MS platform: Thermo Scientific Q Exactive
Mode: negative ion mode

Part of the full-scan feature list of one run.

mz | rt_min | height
118.918 | 1.04 | 1.1e6
160.935 | 1.06 | 2.5e6
159.939 | 1.06 | 7.3e5
158.939 | 1.08 | 1.2e6
99.926 | 1.08 | 4.4e5
146.966 | 1.10 | 8.8e5
116.929 | 1.12 | 2.4e6
121.031 | 1.12 | 8.5e5
91.022 | 1.13 | 1.3e6
393.278 | 1.13 | 1.0e6
165.041 | 1.14 | 1.6e7
473.282 | 1.14 | 7.0e6
695.312 | 1.14 | 2.4e6
420.297 | 1.14 | 1.0e6
489.277 | 1.14 | 1.0e6
698.286 | 1.14 | 9.2e5
388.156 | 1.14 | 6.8e5
417.593 | 1.14 | 5.8e5
387.097 | 1.14 | 5.1e5
521.082 | 1.14 | 4.7e5
417.322 | 1.15 | 7.9e7
149.009 | 1.15 | 3.1e6
695.563 | 1.15 | 2.4e6
314.078 | 1.15 | 2.0e6
166.040 | 1.15 | 1.7e6
429.195 | 1.15 | 1.3e6
389.540 | 1.15 | 1.3e6
392.265 | 1.15 | 1.2e6
403.306 | 1.15 | 1.0e6
225.062 | 1.15 | 6.1e5
694.568 | 1.15 | 6.0e5
361.187 | 1.15 | 5.7e5
433.066 | 1.15 | 5.5e5
417.052 | 1.15 | 5.2e5
417.598 | 1.15 | 4.7e5
415.306 | 1.15 | 3.8e5
457.226 | 1.15 | 3.6e5
427.287 | 1.15 | 3.5e5
313.079 | 1.16 | 1.2e7
375.275 | 1.16 | 1.5e6
93.001 | 1.16 | 9.8e5
339.200 | 1.16 | 8.1e5
437.240 | 1.16 | 5.4e5
417.048 | 1.16 | 5.1e5
461.348 | 1.16 | 4.6e5
390.047 | 1.16 | 3.8e5
389.291 | 1.17 | 2.3e8
223.028 | 1.17 | 9.3e6
667.532 | 1.17 | 5.6e6
240.059 | 1.17 | 2.7e6
365.246 | 1.17 | 2.5e6
433.317 | 1.17 | 1.8e6
91.022 | 1.17 | 1.8e6
325.184 | 1.17 | 1.7e6
389.044 | 1.17 | 1.7e6
666.536 | 1.17 | 1.6e6
447.064 | 1.17 | 1.6e6
389.535 | 1.17 | 1.6e6
431.301 | 1.17 | 9.4e5
359.048 | 1.17 | 8.4e5
371.066 | 1.17 | 7.3e5
491.359 | 1.17 | 6.6e5
250.145 | 1.17 | 4.4e5
415.288 | 1.17 | 3.5e5
239.060 | 1.18 | 1.8e7
297.047 | 1.18 | 2.2e6
311.169 | 1.18 | 1.8e6
265.148 | 1.18 | 1.4e6
361.260 | 1.18 | 1.3e6
463.328 | 1.19 | 2.2e6
297.153 | 1.19 | 7.2e5
840.576 | 1.19 | 7.0e5
305.216 | 1.19 | 3.7e5
473.218 | 1.20 | 3.3e6
373.045 | 1.20 | 2.9e6
434.266 | 1.20 | 1.8e6
374.245 | 1.20 | 1.7e6
291.200 | 1.20 | 1.5e6
389.047 | 1.20 | 1.5e6
224.028 | 1.20 | 1.4e6
403.270 | 1.20 | 1.2e6
298.047 | 1.20 | 4.7e5
445.199 | 1.20 | 4.3e5
301.166 | 1.20 | 4.2e5
277.184 | 1.21 | 3.9e6
315.137 | 1.21 | 7.0e5
311.296 | 1.21 | 5.8e5
283.264 | 1.22 | 4.9e7
613.541 | 1.22 | 5.0e6
327.233 | 1.22 | 4.0e6
329.249 | 1.22 | 1.9e6
365.267 | 1.22 | 1.2e6
641.573 | 1.22 | 9.8e5
331.264 | 1.22 | 8.3e5
307.264 | 1.22 | 6.5e5
269.249 | 1.22 | 4.2e5
611.525 | 1.22 | 4.1e5
343.285 | 1.22 | 3.8e5
255.233 | 1.22 | 4.8e7
303.233 | 1.22 | 9.9e6
279.233 | 1.22 | 7.0e6
281.249 | 1.22 | 5.4e6
585.510 | 1.22 | 3.6e6
301.217 | 1.22 | 3.0e6
299.026 | 1.22 | 2.3e6
337.236 | 1.22 | 1.1e6
225.008 | 1.22 | 7.5e5
360.200 | 1.22 | 5.9e5
305.249 | 1.22 | 4.9e5
315.254 | 1.22 | 4.5e5
253.217 | 1.22 | 4.4e5
322.185 | 1.23 | 3.9e6
235.170 | 1.23 | 1.7e6
297.243 | 1.23 | 1.6e6
554.346 | 1.23 | 8.6e5
299.259 | 1.23 | 8.5e5
582.377 | 1.23 | 8.1e5
320.169 | 1.23 | 7.8e5
271.228 | 1.23 | 7.0e5
233.155 | 1.23 | 5.7e5
602.346 | 1.23 | 4.2e5
227.202 | 1.23 | 3.5e5
282.153 | 1.24 | 2.8e6
242.122 | 1.24 | 1.8e6
293.176 | 1.24 | 1.4e6
269.212 | 1.24 | 8.0e5
242.176 | 1.24 | 6.4e5
280.138 | 1.24 | 5.0e5
195.139 | 1.24 | 4.7e5
291.145 | 1.24 | 4.4e5
451.214 | 1.24 | 4.2e5
258.153 | 1.24 | 3.8e5
172.991 | 1.25 | 1.9e6
244.138 | 1.25 | 9.2e5
134.866 | 1.25 | 7.5e5
259.119 | 1.26 | 1.2e6
125.899 | 1.26 | 1.1e6
140.964 | 1.26 | 9.7e5
160.935 | 1.26 | 8.8e5
215.092 | 1.26 | 7.0e5
299.006 | 1.26 | 6.1e5
233.103 | 1.26 | 4.8e5
273.134 | 1.26 | 4.2e5
217.003 | 1.27 | 7.3e6
83.025 | 1.27 | 6.9e6
125.900 | 1.27 | 1.6e6
158.939 | 1.27 | 1.2e6
141.071 | 1.27 | 9.3e5
127.897 | 1.27 | 7.2e5
185.082 | 1.27 | 6.8e5
277.129 | 1.27 | 6.5e5
127.001 | 1.27 | 5.5e5
180.923 | 1.27 | 5.0e5
175.061 | 1.27 | 4.2e5
161.082 | 1.27 | 4.1e5
97.066 | 1.27 | 4.1e5
236.971 | 1.27 | 3.9e5
171.958 | 1.27 | 3.9e5
159.939 | 1.27 | 3.5e5
123.902 | 1.28 | 4.4e6
234.976 | 1.28 | 1.2e6
143.021 | 1.28 | 6.6e5
147.947 | 1.28 | 6.5e5
179.038 | 1.28 | 4.7e5
171.066 | 1.28 | 3.9e5
103.040 | 1.29 | 9.7e5
92.975 | 1.29 | 5.9e5
165.019 | 1.29 | 5.5e5
177.077 | 1.29 | 5.3e5
201.077 | 1.29 | 4.8e5
231.087 | 1.29 | 4.3e5
305.023 | 1.29 | 4.3e5
223.020 | 1.30 | 2.1e6
201.025 | 1.30 | 1.8e6
145.051 | 1.30 | 1.4e6
141.070 | 1.30 | 9.0e5
187.097 | 1.30 | 6.4e5
129.019 | 1.30 | 3.8e5
203.092 | 1.30 | 3.6e5
89.024 | 1.31 | 3.6e6
87.009 | 1.31 | 1.4e6
217.976 | 1.31 | 1.4e6
155.874 | 1.31 | 8.3e5
146.908 | 1.31 | 6.7e5
117.056 | 1.31 | 5.3e5
128.035 | 1.31 | 4.3e5
75.008 | 1.32 | 3.3e6
138.020 | 1.32 | 1.2e6
101.024 | 1.32 | 1.1e6
99.926 | 1.32 | 6.3e5
178.815 | 1.32 | 5.3e5
143.915 | 1.32 | 5.1e5
98.025 | 1.32 | 4.6e5
176.817 | 1.32 | 3.6e5
248.023 | 1.33 | 2.0e6
159.066 | 1.33 | 9.8e5
248.997 | 1.33 | 3.9e5
114.936 | 1.33 | 3.7e5
146.966 | 1.34 | 9.2e5
140.963 | 1.34 | 8.8e5
80.917 | 1.34 | 6.8e5
78.919 | 1.34 | 5.6e5
105.989 | 1.35 | 1.6e6
98.949 | 1.35 | 1.3e6
202.091 | 1.35 | 4.7e5
137.025 | 1.35 | 4.3e5
100.946 | 1.35 | 3.8e5
141.071 | 1.37 | 7.7e5
167.836 | 1.37 | 4.7e5
134.865 | 1.38 | 4.5e6
132.868 | 1.38 | 4.5e6
365.246 | 1.38 | 1.7e6
393.278 | 1.38 | 9.3e5
136.863 | 1.39 | 1.1e6
119.035 | 1.40 | 4.6e6
140.963 | 1.40 | 6.5e5
189.861 | 1.40 | 5.1e5
141.070 | 1.41 | 6.9e5
193.816 | 1.42 | 1.8e6
172.842 | 1.42 | 1.6e6
167.837 | 1.42 | 1.2e6
176.836 | 1.42 | 4.9e5
197.808 | 1.43 | 3.6e7
195.811 | 1.43 | 3.0e7
199.805 | 1.43 | 1.7e7
153.869 | 1.43 | 3.8e6
86.000 | 1.43 | 2.6e6
155.866 | 1.43 | 2.5e6
174.839 | 1.43 | 1.4e6
169.834 | 1.43 | 9.4e5
196.811 | 1.43 | 6.7e5
209.949 | 1.43 | 4.6e5
154.869 | 1.43 | 4.2e5
171.832 | 1.43 | 3.6e5
96.970 | 1.43 | 4.1e6
198.808 | 1.43 | 8.2e5
157.863 | 1.43 | 3.7e5
134.895 | 1.44 | 1.1e7
160.842 | 1.44 | 6.2e6
136.892 | 1.44 | 3.6e6
182.930 | 1.44 | 8.6e5
132.900 | 1.44 | 5.9e5
158.847 | 1.44 | 4.0e5
192.959 | 1.44 | 3.5e5
164.839 | 1.45 | 2.2e6
164.836 | 1.45 | 1.8e6
135.895 | 1.45 | 1.2e6
155.911 | 1.45 | 6.8e5
164.838 | 1.45 | 6.1e5
168.832 | 1.46 | 3.9e5
128.999 | 1.47 | 3.6e5
116.973 | 1.49 | 1.5e6
118.970 | 1.54 | 5.2e5
257.819 | 1.85 | 9.0e5
255.822 | 1.85 | 8.7e5
311.169 | 1.91 | 4.0e5
406.167 | 1.92 | 6.7e6
293.176 | 1.92 | 2.8e6
255.233 | 1.92 | 2.4e6
283.264 | 1.92 | 1.8e6
329.153 | 1.92 | 1.3e6
241.012 | 1.92 | 9.6e5
140.994 | 1.92 | 5.1e5
243.010 | 1.92 | 4.7e5
331.150 | 1.92 | 4.2e5
236.106 | 1.92 | 4.2e5
297.244 | 1.92 | 4.0e5
180.034 | 1.92 | 3.9e5
265.075 | 1.92 | 3.6e5
241.031 | 1.92 | 3.5e5
248.998 | 1.93 | 1.1e6
514.284 | 1.93 | 9.3e5
554.346 | 1.93 | 7.4e5
202.091 | 1.93 | 6.1e5
332.059 | 1.93 | 5.0e5
530.302 | 1.93 | 4.8e5
582.378 | 1.93 | 4.0e5
242.176 | 1.93 | 3.8e5
83.025 | 1.94 | 5.9e6
96.970 | 1.94 | 2.1e6
98.967 | 1.94 | 7.9e5
162.842 | 1.95 | 6.0e5
80.917 | 1.95 | 4.3e5
164.839 | 1.96 | 5.8e5
136.892 | 1.96 | 5.0e5
169.834 | 1.96 | 4.9e5
134.895 | 1.97 | 1.5e6
197.808 | 1.98 | 3.8e6
195.811 | 1.98 | 3.0e6
199.805 | 1.98 | 1.8e6
217.003 | 2.02 | 6.3e5
155.002 | 2.03 | 7.4e5
125.900 | 2.03 | 3.8e5
123.902 | 2.04 | 9.5e5
155.911 | 2.04 | 3.5e5
70.946 | 2.46 | 2.0e6
142.973 | 2.46 | 1.9e6
140.976 | 2.46 | 1.9e6
72.943 | 2.46 | 1.8e6
195.976 | 2.46 | 1.6e6
193.979 | 2.46 | 1.2e6
197.973 | 2.46 | 7.9e5
144.970 | 2.46 | 6.4e5
89.970 | 2.46 | 6.0e5
74.940 | 2.46 | 3.6e5
87.973 | 2.47 | 8.2e5
92.928 | 2.53 | 2.0e6
94.925 | 2.53 | 1.3e6
100.023 | 2.55 | 4.9e5
124.991 | 2.56 | 7.7e5
168.066 | 2.58 | 5.2e5
132.013 | 2.59 | 1.0e6
118.970 | 2.59 | 5.7e5
116.973 | 2.60 | 1.6e6
155.911 | 2.60 | 7.0e5
164.839 | 2.60 | 4.7e5
96.970 | 2.61 | 2.5e6
182.930 | 2.61 | 1.7e6
134.895 | 2.62 | 3.7e6
160.842 | 2.62 | 3.3e6
142.998 | 2.62 | 2.4e6
226.996 | 2.62 | 1.9e6
208.986 | 2.62 | 1.6e6
209.949 | 2.62 | 1.2e6
136.892 | 2.62 | 1.2e6
164.836 | 2.62 | 1.1e6
254.080 | 2.62 | 6.9e5
226.012 | 2.62 | 6.2e5
135.895 | 2.62 | 4.3e5
153.869 | 2.63 | 9.8e5
125.899 | 2.63 | 5.4e5
197.808 | 2.64 | 1.0e7
195.811 | 2.64 | 8.2e6
83.025 | 2.64 | 4.7e6
201.802 | 2.64 | 9.8e5
155.866 | 2.64 | 6.6e5
193.815 | 2.64 | 5.1e5
167.837 | 2.64 | 3.6e5
115.040 | 2.70 | 1.1e6
140.994 | 2.71 | 3.7e5
157.037 | 2.72 | 4.9e5
582.199 | 2.72 | 4.7e5
126.905 | 2.78 | 4.2e5
111.020 | 2.79 | 3.8e5
201.025 | 2.79 | 3.8e5
123.902 | 2.80 | 2.8e6
125.900 | 2.80 | 1.2e6
132.868 | 2.81 | 2.7e6
103.040 | 2.81 | 9.9e5
127.897 | 2.81 | 4.3e5
89.024 | 2.83 | 7.1e6
142.020 | 2.83 | 1.1e6
134.865 | 2.86 | 2.8e6
136.863 | 2.86 | 6.8e5
189.040 | 2.86 | 4.9e5
155.874 | 2.87 | 3.9e5
223.020 | 2.88 | 3.7e5
105.017 | 2.91 | 1.2e6
126.905 | 2.91 | 5.2e5
217.003 | 2.92 | 9.9e5
104.021 | 2.92 | 5.3e5
218.103 | 2.93 | 1.0e7
156.991 | 2.94 | 6.8e5
164.072 | 2.96 | 1.2e7
254.982 | 2.96 | 3.1e6
281.099 | 2.96 | 1.0e6
125.900 | 2.96 | 8.1e5
203.083 | 2.97 | 2.0e6
147.045 | 2.97 | 4.3e5
112.986 | 2.98 | 1.4e6
146.966 | 2.99 | 1.2e6
160.061 | 3.04 | 9.6e5
130.051 | 3.07 | 9.6e5
128.035 | 3.10 | 3.5e6
146.046 | 3.10 | 5.4e5
187.072 | 3.11 | 1.5e6
79.957 | 3.11 | 5.4e5
216.099 | 3.11 | 3.6e5
124.007 | 3.12 | 3.2e7
237.091 | 3.12 | 1.3e7
121.030 | 3.12 | 3.6e6
165.019 | 3.12 | 3.1e6
159.030 | 3.12 | 7.5e5
125.011 | 3.12 | 7.2e5
305.045 | 3.12 | 4.1e5
187.097 | 3.12 | 4.0e5
362.106 | 3.12 | 3.7e5
271.004 | 3.12 | 3.5e5
115.004 | 3.13 | 1.9e6
129.019 | 3.13 | 1.6e6
85.029 | 3.13 | 4.6e5
173.082 | 3.13 | 3.7e5
130.135 | 3.15 | 4.3e5
224.023 | 3.16 | 5.3e6
152.986 | 3.16 | 1.6e6
119.976 | 3.16 | 1.5e6
101.024 | 3.17 | 2.6e6
159.066 | 3.17 | 6.2e5
134.895 | 3.17 | 4.0e5
145.014 | 3.18 | 1.2e7
